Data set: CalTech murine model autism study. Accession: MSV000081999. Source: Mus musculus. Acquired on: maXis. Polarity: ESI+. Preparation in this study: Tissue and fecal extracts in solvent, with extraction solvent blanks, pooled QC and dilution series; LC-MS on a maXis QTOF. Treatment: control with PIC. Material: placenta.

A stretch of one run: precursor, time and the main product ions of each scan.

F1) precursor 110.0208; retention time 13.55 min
77.9986	5
86.0069	4
87.0051	100
96.0102	87
97.0104	5
98.0156	15
99.0137	19
105.0154	8
108.0197	4
110.0215	6

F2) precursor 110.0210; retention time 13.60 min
77.9988	8
86.0089	5
87.0050	100
96.0103	77
97.0102	4
98.0148	7
99.0133	24
105.0165	6
108.0188	4
110.0202	6

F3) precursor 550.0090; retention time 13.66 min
115.9611	13
133.9706	21
525.9907	8
526.9901	100
527.4957	14
527.9932	11
537.0027	14
538.4993	9
538.9994	10
539.9961	8

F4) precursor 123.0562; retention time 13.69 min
80.0509	5
90.9346	8
99.9503	16
100.0296	7
108.9604	5
113.9644	85
114.0003	7
114.9606	7
117.9539	5
123.0573	100

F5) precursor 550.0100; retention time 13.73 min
115.9603	34
133.9728	14
151.9803	12
321.9294	11
526.5057	16
526.9949	100
527.4922	70
527.9919	16
536.9993	11
538.4960	14

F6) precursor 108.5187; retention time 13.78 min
86.0085	17
87.0050	100
95.0114	7
96.0100	49
99.9464	5
105.0160	9

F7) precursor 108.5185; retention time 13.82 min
78.0006	12
86.0099	19
87.0047	67
93.0275	14
94.0125	10
95.9722	9
96.0107	100
98.0165	12
99.0107	10
105.0068	9

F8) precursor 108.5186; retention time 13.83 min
82.9980	6
85.0068	9
87.0047	100
90.9448	6
91.0056	9
93.0205	8
95.0107	8
96.0108	63
97.0118	20
105.0320	8

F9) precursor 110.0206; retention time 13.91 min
78.0003	11
87.0047	100
95.9890	7
96.0103	67
97.0117	7
98.0137	6
99.0142	37
107.0191	6
108.0175	6
110.0196	9

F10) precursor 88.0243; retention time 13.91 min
87.0055	100
88.0777	8

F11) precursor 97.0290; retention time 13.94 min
86.0069	37
86.7736	18
87.0048	100
89.5070	20

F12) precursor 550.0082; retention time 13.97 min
79.0219	11
115.9600	31
133.9719	22
447.4477	17
525.9977	29
526.9957	100
527.4916	36
527.9897	13
528.5095	12
537.9976	14
